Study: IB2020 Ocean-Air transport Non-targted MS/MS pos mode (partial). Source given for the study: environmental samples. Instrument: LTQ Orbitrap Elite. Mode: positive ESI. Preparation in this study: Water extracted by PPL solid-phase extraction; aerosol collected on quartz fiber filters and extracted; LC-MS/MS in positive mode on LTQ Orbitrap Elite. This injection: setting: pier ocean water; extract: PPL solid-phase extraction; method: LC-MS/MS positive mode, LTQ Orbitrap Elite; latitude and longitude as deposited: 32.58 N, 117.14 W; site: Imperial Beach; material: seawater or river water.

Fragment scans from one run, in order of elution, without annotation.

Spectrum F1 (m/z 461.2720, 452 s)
HIGH (over 50%): m/z 461.270
LOW (up to 10%): m/z 257.210

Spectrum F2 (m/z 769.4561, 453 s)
HIGH (over 50%): m/z 769.452

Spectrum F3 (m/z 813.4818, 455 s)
HIGH (over 50%): m/z 813.478
LOW (up to 10%): m/z 481.259	595.322

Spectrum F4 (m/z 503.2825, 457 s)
HIGH (over 50%): m/z 503.277

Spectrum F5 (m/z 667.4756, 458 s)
HIGH (over 50%): m/z 667.473
MID (10 to 50%): m/z 464.377	649.460	650.466
LOW (up to 10%): m/z 116.878	124.908	141.868	173.069	209.077	236.268	381.042	389.810	410.167	463.375	507.250	527.117	553.398	554.401	632.450	651.467	664.867

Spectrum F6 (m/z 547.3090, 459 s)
HIGH (over 50%): m/z 547.307

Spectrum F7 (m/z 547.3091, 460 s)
HIGH (over 50%): m/z 547.304

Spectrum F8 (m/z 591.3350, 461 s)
HIGH (over 50%): m/z 591.333

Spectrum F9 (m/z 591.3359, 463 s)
HIGH (over 50%): m/z 591.375

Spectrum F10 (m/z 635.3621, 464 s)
HIGH (over 50%): m/z 635.359

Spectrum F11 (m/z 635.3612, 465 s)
HIGH (over 50%): m/z 635.358

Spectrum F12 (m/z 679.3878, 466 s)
HIGH (over 50%): m/z 679.385

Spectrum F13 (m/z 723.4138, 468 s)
HIGH (over 50%): m/z 723.411

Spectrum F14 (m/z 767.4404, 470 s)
HIGH (over 50%): m/z 767.438
LOW (up to 10%): m/z 551.296

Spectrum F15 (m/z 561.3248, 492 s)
HIGH (over 50%): m/z 561.323
LOW (up to 10%): m/z 419.224

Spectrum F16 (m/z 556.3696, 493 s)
HIGH (over 50%): m/z 257.174
LOW (up to 10%): m/z 59.032	60.924	67.901	76.041	176.866	184.071	318.108	356.133	395.708	408.355	476.917	542.244

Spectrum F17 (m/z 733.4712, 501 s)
HIGH (over 50%): m/z 733.469
LOW (up to 10%): m/z 435.219	437.234

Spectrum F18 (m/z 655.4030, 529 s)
HIGH (over 50%): m/z 655.401
MID (10 to 50%): m/z 349.182	492.330
LOW (up to 10%): m/z 184.073	350.186	367.112	393.209	411.138	412.140	429.149	455.163	494.342

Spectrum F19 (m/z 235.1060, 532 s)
HIGH (over 50%): m/z 151.039	235.105
MID (10 to 50%): m/z 111.053
LOW (up to 10%): m/z 152.042

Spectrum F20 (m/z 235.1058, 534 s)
HIGH (over 50%): m/z 235.106
MID (10 to 50%): m/z 111.053	151.039
LOW (up to 10%): m/z 152.042

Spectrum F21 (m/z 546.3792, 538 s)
HIGH (over 50%): m/z 546.381
LOW (up to 10%): m/z 100.112	144.101	236.147	528.368

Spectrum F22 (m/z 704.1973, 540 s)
HIGH (over 50%): m/z 184.073
MID (10 to 50%): m/z 104.106
LOW (up to 10%): m/z 86.096	124.999

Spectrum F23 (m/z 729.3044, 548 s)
HIGH (over 50%): m/z 601.390	602.393
LOW (up to 10%): m/z 303.140	305.156	393.209	401.249	402.250	455.163

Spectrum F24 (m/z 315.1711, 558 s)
HIGH (over 50%): m/z 170.085	315.170
MID (10 to 50%): m/z 154.108
LOW (up to 10%): m/z 114.961	115.967	153.102	155.112	171.089	181.086	186.164

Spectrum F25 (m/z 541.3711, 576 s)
HIGH (over 50%): m/z 541.373
LOW (up to 10%): m/z 261.130	284.982	329.006

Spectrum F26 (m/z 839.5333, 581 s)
HIGH (over 50%): m/z 839.530
LOW (up to 10%): m/z 839.664	839.729

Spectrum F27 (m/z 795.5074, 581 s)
HIGH (over 50%): m/z 795.504

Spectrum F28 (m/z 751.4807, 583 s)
HIGH (over 50%): m/z 751.479

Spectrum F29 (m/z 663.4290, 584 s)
HIGH (over 50%): m/z 663.426

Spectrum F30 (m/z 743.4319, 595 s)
HIGH (over 50%): m/z 663.462	743.428
MID (10 to 50%): m/z 367.111	411.138	543.215	544.218	601.426	664.466
LOW (up to 10%): m/z 323.086	455.163	456.168	487.358	499.190	531.384	532.391	575.409	602.428	616.412	637.367	665.468	725.416	726.421
